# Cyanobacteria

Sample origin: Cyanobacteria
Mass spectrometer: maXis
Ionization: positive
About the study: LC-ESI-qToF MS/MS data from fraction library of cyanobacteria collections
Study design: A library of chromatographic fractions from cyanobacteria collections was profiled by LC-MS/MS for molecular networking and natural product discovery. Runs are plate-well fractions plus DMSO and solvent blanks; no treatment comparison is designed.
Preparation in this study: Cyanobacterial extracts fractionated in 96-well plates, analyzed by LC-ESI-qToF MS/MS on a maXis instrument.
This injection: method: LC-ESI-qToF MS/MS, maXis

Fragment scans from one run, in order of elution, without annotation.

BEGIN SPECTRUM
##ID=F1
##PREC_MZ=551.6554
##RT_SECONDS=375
m/z,relative abundance
123.149,500
161.110,609
199.154,609
209.123,585
235.195,621
293.291,536
354.283,743
376.797,548
378.263,500
425.317,682
440.393,512
455.414,573
465.381,999
469.336,500
481.308,633
483.423,597
496.970,597
499.461,621
527.202,500
549.005,560
549.368,609
549.465,609
END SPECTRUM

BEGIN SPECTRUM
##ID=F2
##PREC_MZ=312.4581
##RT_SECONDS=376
m/z,relative abundance
137.170,61
155.187,52
156.180,59
157.139,46
175.197,52
177.212,62
196.214,59
208.267,47
217.256,63
225.287,51
227.285,63
235.156,52
235.267,70
236.277,54
251.239,62
253.297,47
263.202,60
272.249,52
280.340,999
281.345,161
294.178,49
297.144,48
END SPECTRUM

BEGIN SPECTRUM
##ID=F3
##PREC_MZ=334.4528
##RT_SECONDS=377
m/z,relative abundance
136.158,232
146.129,199
151.175,237
189.231,227
221.244,279
231.047,204
253.137,204
266.291,251
267.257,213
270.284,170
271.027,166
275.340,227
277.321,166
279.266,199
293.364,199
319.391,232
330.762,175
331.250,241
332.170,298
332.291,199
332.411,999
END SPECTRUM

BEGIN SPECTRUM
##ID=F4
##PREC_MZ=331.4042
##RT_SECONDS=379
m/z,relative abundance
170.961,38
187.036,33
197.188,32
235.296,43
237.183,31
261.262,42
263.193,32
264.317,31
271.322,48
329.345,30
329.385,58
331.404,999
END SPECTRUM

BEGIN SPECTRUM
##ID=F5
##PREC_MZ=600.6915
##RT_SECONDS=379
m/z,relative abundance
135.168,53
158.186,53
165.188,63
166.081,55
175.208,73
185.211,49
215.259,56
227.075,65
227.213,50
244.264,999
245.266,149
262.287,53
331.407,46
332.406,103
357.430,284
358.434,108
371.460,47
373.372,45
436.287,47
510.050,57
511.581,69
512.169,45
END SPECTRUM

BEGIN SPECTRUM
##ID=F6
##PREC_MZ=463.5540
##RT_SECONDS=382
m/z,relative abundance
108.024,27
132.177,31
147.167,33
164.199,28
270.989,27
278.264,30
315.327,31
319.276,25
321.366,27
323.385,24
337.401,30
365.046,24
387.338,25
395.911,34
396.351,30
396.783,35
397.363,28
401.454,27
423.507,25
444.542,32
457.978,28
463.561,999
END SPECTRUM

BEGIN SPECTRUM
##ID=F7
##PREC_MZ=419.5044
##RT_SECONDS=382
m/z,relative abundance
112.141,549
113.119,432
128.066,378
128.109,450
149.107,495
194.206,414
246.226,495
248.050,432
253.280,387
254.269,423
271.218,414
291.344,387
293.295,360
299.370,369
315.334,648
319.080,387
319.325,477
339.378,387
341.357,441
343.411,387
361.430,999
417.476,513
END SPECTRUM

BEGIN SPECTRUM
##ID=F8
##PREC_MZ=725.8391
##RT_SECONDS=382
m/z,relative abundance
133.061,81
177.154,73
227.078,143
228.291,106
278.257,88
295.304,81
331.405,101
346.338,86
347.736,89
348.389,86
366.405,81
371.423,75
375.459,999
376.464,327
390.371,88
419.503,73
422.439,73
515.585,78
538.363,75
612.708,237
664.164,80
712.779,89
END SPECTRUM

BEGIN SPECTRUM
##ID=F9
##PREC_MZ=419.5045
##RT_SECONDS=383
m/z,relative abundance
116.121,586
133.150,559
164.176,719
175.156,559
185.093,652
251.250,533
255.237,506
264.177,613
280.306,546
289.046,546
293.264,692
297.239,599
301.343,586
335.362,586
349.341,519
351.039,559
353.373,999
355.347,546
367.318,679
390.432,572
403.311,559
405.488,865
END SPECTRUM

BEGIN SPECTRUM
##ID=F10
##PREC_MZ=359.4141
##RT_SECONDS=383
m/z,relative abundance
94.127,71
123.130,89
124.064,76
125.152,56
135.171,57
153.193,64
159.156,78
190.031,59
216.108,60
221.030,73
261.223,57
271.298,57
279.313,62
280.227,57
297.304,65
299.327,999
300.329,364
316.284,95
327.331,75
351.330,68
357.312,98
357.402,84
END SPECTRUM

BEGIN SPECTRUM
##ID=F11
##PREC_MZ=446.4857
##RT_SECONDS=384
m/z,relative abundance
108.014,736
124.128,680
142.109,583
168.123,666
219.232,514
281.310,583
282.222,680
285.292,514
329.358,583
332.344,555
358.309,597
360.293,514
363.317,541
379.442,708
392.392,722
414.401,555
414.428,749
415.425,791
425.483,610
428.390,569
443.500,763
444.464,999
END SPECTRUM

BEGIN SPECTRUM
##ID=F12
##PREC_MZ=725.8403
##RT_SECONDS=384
m/z,relative abundance
150.183,55
193.118,54
233.213,48
246.235,47
255.177,55
261.275,61
263.311,54
280.300,47
301.343,50
345.350,53
375.411,999
376.414,321
385.290,46
395.397,46
415.438,62
419.362,134
547.991,54
573.448,53
612.523,46
639.628,48
651.489,54
723.809,63
END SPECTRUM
